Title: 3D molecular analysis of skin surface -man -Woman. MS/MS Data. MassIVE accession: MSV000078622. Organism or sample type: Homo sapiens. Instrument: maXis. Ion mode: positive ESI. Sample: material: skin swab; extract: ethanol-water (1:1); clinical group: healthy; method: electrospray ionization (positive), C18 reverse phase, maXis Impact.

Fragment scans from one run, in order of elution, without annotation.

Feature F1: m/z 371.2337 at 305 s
M/Z	RA
369.2324	30
369.1829	48
355.2583	54
354.2723	52
353.2878	78
345.2014	19
327.1461	55
325.1297	64
324.9897	49
311.1607	70
281.1915	79
280.2344	48
273.7353	60
261.1062	76
245.1307	61
237.1322	51
233.9796	70
221.1600	61
193.1340	100
183.0756	49
178.0556	66
153.0996	76
139.1113	37
133.1068	60

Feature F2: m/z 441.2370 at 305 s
M/Z	RA
439.3163	32
439.2286	100
438.1656	27
433.2177	24
425.2919	23
423.2417	24
420.8337	31
407.2384	23
397.1835	31
385.1616	27
377.2419	24
375.1881	25
353.1306	29
350.7223	27
347.1457	24
345.1275	22
330.2459	23
329.1725	34
323.2411	23
318.7089	27
306.8642	27
282.8226	25
249.0352	34
231.1205	25
203.0301	21
179.1035	34
129.0733	31
121.0590	32

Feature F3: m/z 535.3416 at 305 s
M/Z	RA
533.3089	100
521.1553	29
519.2931	33
518.3351	30
515.2942	29
498.7418	27
497.1340	34
494.2979	30
477.2818	57
458.1365	31
419.3814	27
419.2550	29
397.1359	28
392.2169	27
347.1938	29
338.0170	39
326.8546	37
295.1618	35
234.1471	29
205.0601	31
199.1409	29
191.1014	37
184.0722	35
164.0739	29
161.0995	35
151.1113	31
135.1213	31
126.1012	29

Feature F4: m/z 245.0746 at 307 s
M/Z	RA
245.0764	100
243.0853	22
239.7638	17
233.0254	7
225.1957	23
210.0472	19
208.1822	26
206.1396	17
173.1033	22
167.1018	20
135.0534	18

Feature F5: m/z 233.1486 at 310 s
M/Z	RA
233.1495	100
223.9664	21
217.2001	20
175.1147	23
160.9053	22
122.0950	13
105.0713	23

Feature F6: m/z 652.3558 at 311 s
M/Z	RA
650.3652	79
649.8573	60
649.3610	100
643.6239	35
635.3163	31
633.3691	38
608.3551	35
606.3244	33
586.8238	38
586.3105	31
583.0470	32
574.1325	38
492.2784	38
489.3021	44
489.1832	35
463.2295	31
460.2570	32
414.7523	33
319.1892	33
309.1530	33
263.1315	35
262.1412	39
251.1381	39
201.1658	34
175.1516	33
171.1407	59
146.9277	34
119.0484	40

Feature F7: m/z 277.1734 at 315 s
M/Z	RA
277.1767	100
275.1599	18
230.1564	16
229.9933	15
222.1529	19
216.0603	12
201.1656	20
168.1244	24
152.9471	18
113.0940	21
109.0644	18
78.9509	21

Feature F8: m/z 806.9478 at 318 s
M/Z	RA
805.4344	58
805.3879	59
804.9479	64
804.5020	100
804.3004	84
804.0993	75
803.9502	94
803.4471	62
797.9682	67
789.2939	57
781.4681	57
767.4435	58
762.8950	57
760.4844	91
755.2319	64
741.8718	58
741.4545	61
707.3964	71
515.1538	70
511.2220	62
357.1941	68
353.2290	57
333.1578	58
289.1852	75
202.7813	74
191.0822	62
171.1419	67
149.1073	67

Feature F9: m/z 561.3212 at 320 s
M/Z	RA
561.3199	70
559.3083	51
558.4116	23
547.9397	24
544.3235	36
543.3141	93
525.3009	37
524.4224	22
516.2773	24
482.2995	24
417.2415	20
415.2366	21
402.2230	23
401.2178	66
388.2388	33
387.2399	32
373.2269	100
369.2219	37
356.2205	30
355.2103	23
252.2269	21
228.1344	21
227.1266	54
217.1380	20
213.1073	29
185.0981	21
149.0946	21
123.1173	21

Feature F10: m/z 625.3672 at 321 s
M/Z	RA
625.3588	54
623.3815	42
623.3325	61
623.0264	43
609.3605	41
608.9872	41
604.3563	53
591.2831	48
509.1745	46
503.7814	37
437.2617	36
407.2341	38
389.1520	37
370.0127	48
311.2693	37
299.1587	40
288.2885	35
255.0386	38
229.2631	35
227.1284	36
223.0999	37
181.0478	35
172.1429	47
172.0802	37
171.1388	100
153.0872	43
137.0321	58
78.9437	47

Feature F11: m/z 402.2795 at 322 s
M/Z	RA
380.1744	48
343.9346	35
340.3010	54
339.1014	60
312.0675	54
301.0764	38
300.0171	70
293.2162	67
293.1685	34
278.1561	40
272.2459	44
270.2389	100
261.1398	41
259.1527	39
236.0639	34
231.1207	39
230.1353	43
226.2121	46
211.9173	36
201.1431	50
192.8688	37
183.1081	39
179.0611	45
174.0727	44
151.0210	44
131.0824	49
102.0535	43
93.0329	41

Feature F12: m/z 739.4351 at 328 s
M/Z	RA
739.4438	100
737.4324	16
737.3401	12
736.3483	11
693.0434	10
691.7079	12
623.5844	10
622.3624	11
604.3608	9
595.3323	18
527.2809	10
500.2819	14
473.1910	11
452.7301	12
439.2295	12
415.0807	9
410.2168	11
404.0922	10
317.2826	10
306.2096	10
254.2500	10
245.0906	9
242.1641	11
238.0530	12
209.9950	11
183.1082	12
149.9126	12
99.0477	11

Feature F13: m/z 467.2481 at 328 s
M/Z	RA
467.2546	100
465.2934	7
465.2310	11
464.7789	7
461.1927	7
456.2562	9
453.2554	6
447.7003	9
446.1476	8
404.2443	6
331.1876	8
323.2166	6
305.1761	8
301.1595	6
293.1823	6
290.1265	6
285.1576	7
249.1770	6
238.1389	7
223.0708	8
221.1279	6
219.1375	6
204.1352	6
200.1452	8
180.0988	6
171.1387	7
133.1001	8
109.0250	8

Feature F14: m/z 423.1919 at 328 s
M/Z	RA
421.2856	63
407.6650	64
407.3081	69
403.3683	64
391.9339	63
387.2372	57
367.1783	74
363.1732	64
310.9401	61
309.1387	83
299.1353	56
279.9218	54
270.2530	54
266.1168	87
265.1339	66
249.1895	57
233.1527	73
224.0886	77
215.1779	66
209.1306	84
184.9794	60
179.0985	57
175.1174	100
171.1029	63
137.1046	64
137.0604	54
134.0663	84
127.1115	54

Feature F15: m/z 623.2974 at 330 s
M/Z	RA
623.3007	100
621.4154	45
621.3689	32
620.2985	38
614.0403	32
590.3219	45
574.5237	45
563.8019	32
525.1943	33
523.3258	33
486.2251	37
442.2589	47
433.1604	32
421.3000	37
399.2973	35
393.2076	41
384.1434	33
366.1226	37
365.1406	37
335.2204	31
335.1912	31
317.2755	43
209.0759	34
189.1471	40
155.0963	37
135.0776	38
111.0775	37
91.1060	34

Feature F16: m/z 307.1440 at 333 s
M/Z	RA
307.1486	96
305.2907	33
305.1747	100
305.1508	44
305.0648	31
304.0019	40
302.0927	42
297.1523	54
296.1444	46
291.1920	29
287.1575	51
284.9962	26
284.1367	40
283.0339	38
273.1828	45
265.0074	27
263.1735	36
247.0919	33
245.1934	36
227.0479	26
215.0494	43
209.0557	45
193.1245	50
192.1343	32
174.1127	35
171.0248	47
165.9560	29
147.1111	37

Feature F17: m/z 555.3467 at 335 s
M/Z	RA
553.3300	60
552.6338	78
549.5640	49
547.7457	48
539.5872	47
538.3534	48
522.7935	60
516.3331	61
509.2344	55
455.8229	46
426.2129	69
385.2384	49
364.2058	57
361.2091	52
352.1373	58
296.6998	48
295.2069	46
286.0828	49
281.2122	47
259.1562	49
252.0950	48
227.1335	53
205.0549	53
199.1722	100
137.0977	54
104.0761	48
101.9449	67
97.9928	60

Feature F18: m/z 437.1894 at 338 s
M/Z	RA
437.1928	100
435.3498	7
435.2683	19
435.2175	6
435.0923	5
433.0935	4
414.1562	6
405.1006	5
389.2820	5
385.2555	4
366.1830	7
365.2238	5
351.2184	7
335.1507	6
321.1833	5
317.2077	4
315.9753	6
277.1113	5
250.8288	8
243.0939	5
241.0500	5
233.1372	4
227.1467	5
221.1512	4
211.0632	7
193.0815	7
187.1021	5
159.0171	5

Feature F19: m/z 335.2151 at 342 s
M/Z	RA
335.2163	100
333.2250	13
333.1983	10
333.1642	13
319.1569	10
301.1937	13
299.1832	16
297.1829	11
295.1141	16
284.7238	11
273.1727	14
269.1871	12
259.1718	13
252.1577	14
251.1821	10
248.8500	15
199.1466	9
195.0252	11
163.8013	14
153.8518	23
150.9880	17
143.0880	18
91.9551	23

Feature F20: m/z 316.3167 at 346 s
M/Z	RA
316.3182	100
314.3218	11
312.3101	8
299.1695	15
297.1315	9
296.2881	12
281.2385	11
263.2314	10
255.1534	9
252.3000	8
241.1676	13
237.1875	10
220.1196	9
219.2051	10
209.2081	9
207.1720	8
194.9030	11
192.1066	14
179.1809	9
155.1085	12
151.1849	9
151.1139	8
149.0486	13
129.0576	14
122.0685	9
113.1300	13
106.0835	10
105.0365	9

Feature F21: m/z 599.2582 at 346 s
M/Z	RA
599.2573	97
597.4807	34
597.3062	31
596.9943	36
595.3469	36
567.3135	33
564.7281	38
463.2206	40
422.2480	37
417.1551	36
396.2443	35
357.1895	30
337.1469	50
321.1442	31
311.1305	100
285.1741	31
279.9382	35
253.1417	31
242.1608	31
227.1258	34
206.1619	40
200.1169	42
199.1706	40
189.0484	30
187.1077	30
185.1526	34
183.0676	35
142.9404	40

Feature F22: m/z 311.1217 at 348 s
M/Z	RA
311.1237	100
309.2082	7
309.1452	14
293.3249	4
293.2150	16
291.1947	10
269.2228	12
265.2176	12
258.1888	12
257.1154	17
250.2301	15
249.2236	13
231.2294	10
228.1676	11
196.1022	12
191.1778	12
185.1226	13
173.1132	12
165.1260	12
149.0572	23
144.9539	16
144.9452	12
144.9369	9
142.9408	30
108.8981	10
105.0323	14
94.0569	12

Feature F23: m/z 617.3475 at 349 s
M/Z	RA
615.0242	49
600.3345	39
597.3376	45
591.1383	40
580.3002	40
525.2845	50
492.2335	42
470.2462	38
463.3058	48
429.2503	48
417.2848	45
393.2306	47
368.1813	44
345.0720	48
344.1557	42
337.1007	100
307.1711	63
307.0978	42
305.1233	39
283.2777	78
282.2726	38
249.0351	45
232.9851	45
227.1273	69
178.9996	42
139.0784	52
110.0998	38
107.0842	40

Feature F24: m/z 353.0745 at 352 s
M/Z	RA
351.2101	48
351.0956	31
342.8945	25
337.2713	23
329.3101	28
327.7841	36
319.2709	25
313.1268	34
311.1256	100
310.1683	21
289.2151	20
273.2123	25
251.1948	24
233.9129	11
195.0726	20
175.1278	23
174.1336	30
167.1014	16
161.0947	37
143.1024	23
139.0340	31
123.0425	31

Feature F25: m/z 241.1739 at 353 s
M/Z	RA
241.1766	100
203.1042	19
189.1662	19
163.0712	23
97.1003	21

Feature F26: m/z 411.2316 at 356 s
M/Z	RA
411.2359	100
409.2184	6
409.2087	5
406.4577	5
404.2042	8
396.2486	6
394.7919	4
393.2566	5
392.7973	5
354.1531	6
351.1927	4
343.1343	12
333.2009	5
325.2666	6
321.1944	8
311.1191	7
285.8403	4
283.1813	7
280.2949	4
258.2405	6
234.1140	6
229.0528	8
223.1272	7
204.2319	7
197.9857	6
192.9933	7
191.1672	6
164.1430	6

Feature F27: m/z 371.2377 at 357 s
M/Z	RA
371.2418	100
369.3176	19
359.1754	14
337.2654	18
325.7805	15
323.1668	17
318.2196	15
296.2476	20
265.1698	15
261.0824	21
259.7238	21
258.2856	16
254.2580	18
249.2495	18
243.2062	15
239.0985	13
230.0723	15
227.1225	18
225.0433	15
190.1176	18
189.7692	22
189.1136	17
185.1421	17
184.2062	19
175.1492	16
171.1005	23
154.0991	17
127.1144	21

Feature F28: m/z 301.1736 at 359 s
M/Z	RA
301.1728	100
299.2489	45
285.2993	85
284.2956	77
282.2843	37
275.7019	31
266.2775	32
254.2609	22
253.2464	27
250.1864	44
246.7229	19
240.2629	35
226.0982	39
225.0848	29
213.0605	32
211.9927	28
200.1874	41
185.0146	29
181.1607	37
163.9620	24
159.0298	63
141.1259	39
123.0778	25
107.0843	32
106.0939	40
105.0692	37
103.0915	46
101.0765	40

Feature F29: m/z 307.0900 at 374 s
M/Z	RA
307.0905	100
305.1789	17
305.1476	7
304.9216	8
304.3137	22
291.2355	16
291.1894	43
263.1988	19
245.1835	24
241.0436	26
224.8933	5
219.1311	23
203.1038	21
177.1165	16
165.0927	21
164.0713	24
163.0762	46
151.0941	19
136.1644	14
106.9276	29
78.0180	23

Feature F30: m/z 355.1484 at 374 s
M/Z	RA
355.1527	100
353.2764	13
347.9359	12
342.3303	14
340.2601	8
339.2549	8
334.8481	13
332.2054	8
331.2991	10
331.1904	21
327.1604	9
321.2666	10
314.1909	9
313.3447	14
313.1827	32
296.2899	21
295.1733	13
282.2972	12
270.1837	6
262.8534	13
227.0745	11
215.1920	10
208.0952	10
207.8226	8
173.0739	11
159.0848	12
157.0304	6
142.9386	8

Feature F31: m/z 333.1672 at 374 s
M/Z	RA
331.2303	17
331.1893	17
315.2360	17
315.1371	18
314.2297	15
313.1811	12
295.1753	10
291.2084	17
285.0898	16
256.2097	13
254.2249	19
253.2137	100
235.1318	17
212.2387	16
184.0652	19
165.1489	26
127.1090	15
119.0889	26
91.0564	16

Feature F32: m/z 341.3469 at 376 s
M/Z	RA
341.3505	100
339.7685	18
339.1954	21
339.1341	11
337.0151	8
335.7630	28
327.0814	15
324.2582	15
300.1788	15
296.2879	20
283.2546	13
263.0665	19
205.0858	23
189.0099	22
173.1132	21
163.0710	12
160.0906	16
159.0798	18
155.1456	18
152.9519	4
135.0423	21
101.0023	3

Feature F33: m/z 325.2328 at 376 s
M/Z	RA
325.2316	100
323.2661	37
323.2289	38
323.1908	39
311.3082	30
309.2712	29
308.9248	14
307.2863	32
307.0909	48
305.2555	29
303.2939	81
289.1403	23
285.2848	32
284.9219	36
267.2572	35
249.2488	44
240.0251	18
237.2211	38
208.1384	38
198.9977	21
164.1428	38
152.0548	29
123.0755	31
109.0976	29

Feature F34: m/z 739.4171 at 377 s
M/Z	RA
739.4174	100
737.8880	44
737.7339	47
737.4984	58
737.4037	94
736.4254	33
730.9164	35
660.6655	36
654.4286	31
614.3338	31
607.4123	31
589.7362	32
578.2742	32
547.2557	44
503.2907	31
362.2175	31
344.2667	33
343.1892	39
301.1004	32
267.1467	37
229.1700	36
228.2070	33
228.1227	31
227.1437	35
227.1227	36
209.1188	36
185.1200	33
129.0689	33

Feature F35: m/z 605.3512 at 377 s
M/Z	RA
605.3545	27
603.4683	14
603.3365	100
590.2390	15
587.3943	16
569.2968	14
534.6367	14
528.2679	14
505.2976	23
488.4171	18
475.2536	18
471.1620	19
441.2791	22
415.2100	15
402.2054	15
365.1364	21
363.1462	19
337.1024	14
335.2221	15
311.2908	18
305.8054	16
295.7983	15
295.2174	14
293.2024	17
263.0989	18
209.1160	18
203.0571	15
196.0773	14

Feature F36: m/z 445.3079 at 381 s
M/Z	RA
445.3138	100
443.3109	17
443.0874	18
429.2697	19
426.2706	22
422.4492	18
401.2569	19
387.1261	18
380.1906	18
379.2714	18
370.2553	21
333.2013	22
319.2501	22
311.1370	17
311.0142	24
302.1831	18
299.1873	24
296.1756	30
281.1088	19
273.0450	22
254.0138	21
247.1298	29
245.9891	26
239.1693	22
225.1299	27
117.0633	22
109.0979	17
106.0489	18

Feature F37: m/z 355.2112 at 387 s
M/Z	RA
353.2533	21
353.2197	21
340.2054	25
336.7194	11
327.2940	22
323.2663	13
321.2495	18
313.1759	20
309.1734	20
296.2880	16
289.1642	21
276.2638	15
275.2602	57
264.2398	20
191.1009	11
191.0486	19
189.0402	23
187.0275	36
171.1001	16
169.0858	16
149.1020	22
140.0779	20
127.1450	17
124.9907	24
108.0731	35
107.0681	100
102.0875	22
78.8890	14

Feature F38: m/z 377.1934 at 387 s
M/Z	RA
377.1919	7
370.6989	9
368.1930	9
365.1935	10
358.1907	7
357.2571	8
355.2360	5
340.1577	7
339.2919	8
325.6792	7
318.9543	4
299.2521	8
298.2415	25
297.9520	5
297.3373	6
297.2386	100
285.0732	6
280.9080	8
273.1431	10
271.8026	5
240.9079	6
240.8431	6
207.9404	7
193.1563	5
161.1653	5
150.1660	4
105.0406	7
93.9238	6

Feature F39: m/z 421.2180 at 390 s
M/Z	RA
421.2228	16
419.3856	3
419.2185	2
405.2729	3
403.7397	4
384.2444	2
383.1566	3
366.8193	3
346.3267	2
344.4144	2
344.3516	3
343.2776	6
342.2688	15
341.3223	3
341.2644	100
341.0869	3
339.3835	3
323.8606	3
317.9845	2
301.2247	3
278.2788	3
277.2007	3
250.7185	2
179.1622	3
173.9680	3
159.9446	3
112.1477	3
109.9600	4

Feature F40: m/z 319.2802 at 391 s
M/Z	RA
317.2104	100
315.9719	18
301.1799	26
249.1453	15
237.0894	25
216.1540	35
151.0978	37
105.0590	37

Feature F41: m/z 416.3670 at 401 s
M/Z	RA
416.3727	100
414.2616	5
399.2690	5
351.1486	5
321.2227	6
317.1901	5
316.1063	6
302.1340	5
301.1419	5
298.2829	8
297.2799	49
296.1648	4
283.2548	5
244.7975	7
227.2082	5
220.8673	7
215.1105	6
191.8721	7
190.9579	4
183.1673	5
168.0573	5
165.1619	5
149.0729	6
136.9205	6
135.0590	8
109.1018	5
97.0983	7
80.8957	4

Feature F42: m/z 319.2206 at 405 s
M/Z	RA
319.2228	100
317.2260	20
247.0921	13
242.7809	15
240.8372	13
113.1492	20

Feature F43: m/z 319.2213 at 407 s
M/Z	RA
319.2243	100
317.2156	10
311.1646	6
286.7662	12
283.7341	8
272.1802	9
261.1688	8
229.8365	5
227.8914	7
223.2728	6
205.1230	7
151.0992	11
148.1340	9
144.1567	7
119.1070	10
110.9893	4
110.9013	11
97.9553	10

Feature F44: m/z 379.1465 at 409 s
M/Z	RA
379.1483	100
377.2727	8
377.2340	12
376.6930	8
360.2161	15
359.2082	12
355.1794	9
350.1856	12
341.2043	14
341.1198	10
340.3519	12
339.1486	7
337.6913	9
336.1569	12
330.9044	13
319.2206	7
311.7507	9
306.2647	11
289.1571	12
282.1668	13
247.2041	6
215.2008	4
212.8916	4
203.0641	14

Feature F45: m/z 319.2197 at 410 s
M/Z	RA
319.2210	100
317.1447	13
316.8576	4
316.0150	4
303.6727	12
282.7631	13
281.1923	13
280.2252	7
277.1716	14
213.1654	8
205.1205	8
156.1641	15
152.0969	9
113.8426	14

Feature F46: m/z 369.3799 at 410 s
M/Z	RA
369.3833	100
367.2509	7
357.6907	5
354.3370	4
348.2118	4
333.1758	4
329.1626	3
326.1830	4
325.3368	4
324.3258	12
321.0378	4
319.2074	6
313.1907	4
312.0399	5
286.1536	4
267.2677	4
263.9137	3
262.1222	5
227.1232	4
208.9984	5
198.0083	4
164.0718	4
161.7980	4
137.9918	4
133.0658	4
115.0862	4
107.0680	4
95.0908	4

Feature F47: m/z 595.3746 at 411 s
M/Z	RA
595.3817	100
593.3400	9
579.0033	5
575.3930	7
564.6204	6
564.3462	9
559.8585	5
557.3511	5
556.7921	5
556.3695	6
554.3479	5
523.2822	6
510.2776	6
509.2751	8
424.2840	6
408.2886	5
396.1975	6
392.7189	6
380.2760	6
375.2084	5
347.1763	6
345.1655	5
271.2588	5
271.1583	6
244.1103	5
193.0820	6
139.1094	6
111.0420	6

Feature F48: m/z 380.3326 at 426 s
M/Z	RA
380.3379	12
367.3425	15
364.3052	29
364.2552	14
363.7540	12
363.3128	100
359.2277	15
345.2762	18
341.2168	16
319.2748	13
319.1859	22
297.2418	12
287.9509	12
281.2452	13
277.8047	15
269.1418	14
268.1566	15
256.0989	15
226.1433	12
199.0430	13
196.1250	12
195.1209	44
177.1107	20
170.1982	13
169.1974	11
133.0849	25
127.0734	15
88.0880	13

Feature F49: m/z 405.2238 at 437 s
M/Z	RA
405.2285	9
403.2891	7
402.7856	11
389.3068	6
372.7722	14
369.1878	12
333.2960	8
327.2800	9
326.2736	31
325.2710	100
320.1543	9
313.2720	8
296.7104	6
289.2191	9
288.1742	9
278.8178	9
275.1574	9
267.1215	9
250.1146	7
248.0351	7
228.1985	11
227.2020	11
192.0023	7
185.0935	11
170.9731	9
139.0109	6
131.0668	7
110.1086	12

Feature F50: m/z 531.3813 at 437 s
M/Z	RA
531.3872	100
529.8077	4
529.4276	4
529.3513	9
528.7637	4
513.3170	3
499.3572	4
470.3343	4
463.2818	3
421.1799	4
414.7815	4
390.8478	3
387.2543	4
329.2170	3
295.2244	3
295.1902	3
271.1967	6
267.1540	3
243.1102	3
235.1205	3
225.8384	4
211.1015	3
189.1694	4
184.2117	4
175.1124	3
169.9285	4
159.1155	3
105.0715	4

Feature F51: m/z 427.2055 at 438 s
M/Z	RA
427.2108	100
425.2142	17
417.7578	5
412.4657	4
412.3202	4
407.3286	5
396.2371	5
396.2015	4
392.3245	4
385.1353	4
383.2198	4
368.3504	6
366.2486	4
351.7155	6
338.2998	2
327.7017	5
324.3275	4
312.2896	4
311.2950	3
311.2599	5
309.2755	5
299.2492	4
298.0488	4
275.0483	5
257.1736	4
247.8406	4
245.0690	4
111.1133	5
